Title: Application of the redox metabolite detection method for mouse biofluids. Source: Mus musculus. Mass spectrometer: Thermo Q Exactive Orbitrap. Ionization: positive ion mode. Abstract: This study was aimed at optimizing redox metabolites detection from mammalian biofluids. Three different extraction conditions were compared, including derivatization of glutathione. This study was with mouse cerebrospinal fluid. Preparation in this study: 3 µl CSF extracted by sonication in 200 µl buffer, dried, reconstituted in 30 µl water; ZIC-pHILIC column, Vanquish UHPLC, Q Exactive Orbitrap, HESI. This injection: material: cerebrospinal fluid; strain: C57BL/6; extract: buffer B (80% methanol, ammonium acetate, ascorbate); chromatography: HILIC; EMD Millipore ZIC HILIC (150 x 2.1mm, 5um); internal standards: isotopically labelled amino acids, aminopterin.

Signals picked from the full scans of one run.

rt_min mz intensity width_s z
17.01 183.138 1.9e4 12 -
17.01 468.389 1.9e4 24 -
17.01 380.336 1.8e4 69 -
17.01 409.183 1.8e4 20 -
17.01 127.050 1.7e4 9 -
17.04 88.112 2.4e4 11 -
17.04 182.024 1.9e4 32 -
17.06 285.200 3.0e4 290 -
17.06 284.149 2.3e4 18 -
17.06 375.925 2.2e4 137 -
17.06 193.122 2.2e4 45 -
17.06 211.108 1.8e4 14 -
17.09 239.128 2.3e4 21 -
17.09 278.269 1.7e4 17 -
17.09 154.948 1.6e4 11 -
17.11 378.900 4.0e4 72 -
17.11 453.902 1.9e4 9 -
17.14 236.164 2.0e4 53 -
17.14 84.044 1.5e4 11 -
17.16 188.129 2.4e4 187 -
17.16 173.117 2.2e4 12 -
17.16 203.143 2.1e4 84 -
17.16 180.102 2.0e4 89 -
17.16 165.091 1.7e4 17 -
17.19 179.990 2.5e4 140 -
17.19 400.856 2.3e4 97 -
17.19 184.133 2.3e4 9 -
17.19 300.201 2.2e4 41 -
17.19 152.118 2.0e4 24 -
17.19 139.087 1.8e4 63 -
17.19 129.091 1.8e4 23 -
17.21 140.107 3.0e4 155 -
17.21 550.217 2.3e4 39 -
17.21 141.066 2.3e4 139 -
17.21 129.139 2.3e4 20 -
17.21 103.131 2.2e4 27 -
17.21 127.123 1.9e4 24 -
17.21 180.110 1.8e4 21 -
17.21 212.149 1.6e4 9 -
17.21 202.144 1.6e4 27 -
17.21 153.066 1.5e4 15 -
17.24 159.065 2.4e4 21 -
17.24 210.112 1.9e4 23 -
17.24 155.154 1.9e4 35 -
17.24 174.112 1.7e4 57 -
17.24 221.111 1.7e4 36 -
17.24 138.066 1.6e4 12 -
17.24 339.131 1.5e4 14 -
17.27 139.018 7.6e4 11 -
17.27 120.089 2.3e4 100 -
17.27 195.138 1.8e4 32 -
17.27 127.050 1.7e4 12 -
17.27 197.117 1.5e4 26 -
17.27 400.305 1.5e4 11 -
17.29 334.872 2.4e4 81 -
17.29 189.148 2.2e4 78 -
17.29 209.165 1.6e4 12 -
17.29 124.044 1.5e4 18 -
17.34 144.102 2.1e4 38 -
17.34 137.071 1.9e4 24 -
17.34 227.200 1.8e4 18 -
17.34 99.055 1.8e4 11 -
17.34 142.134 1.8e4 26 -
17.34 137.096 1.7e4 42 -
17.37 139.050 5.1e4 21 -
17.37 200.128 2.2e4 18 -
17.37 118.050 2.2e4 20 -
17.37 279.180 2.2e4 11 -
17.37 344.227 2.1e4 29 -
17.37 187.144 1.9e4 62 -
17.37 151.075 1.9e4 39 -
17.37 336.310 1.5e4 15 -
17.37 196.126 1.5e4 14 -
17.39 181.122 1.9e4 26 -
17.39 686.198 1.8e4 14 -
17.39 195.983 1.7e4 23 -
17.42 98.984 4.1e4 57 -
17.42 160.120 2.2e4 39 -
17.42 170.129 1.7e4 18 -
17.42 180.087 1.5e4 12 -
17.47 221.017 3.6e4 98 -
17.47 157.122 2.6e4 35 -
17.47 131.118 2.1e4 36 -
17.47 141.102 2.0e4 15 -
17.47 187.133 1.8e4 30 -
17.47 169.170 1.8e4 17 -
17.49 708.487 2.2e4 26 -
17.49 499.204 2.1e4 15 -
17.49 136.112 2.0e4 26 -
17.49 239.102 2.0e4 9 -
17.49 185.154 2.0e4 33 -
17.49 335.907 1.8e4 18 -
17.49 124.076 1.8e4 21 -
17.49 290.268 1.6e4 47 -
17.49 101.107 1.6e4 21 -
17.52 139.018 8.8e4 17 -
17.52 122.060 2.6e4 293 -
17.52 180.003 2.0e4 14 -
17.52 262.165 1.7e4 27 -
17.54 230.175 2.8e4 125 -
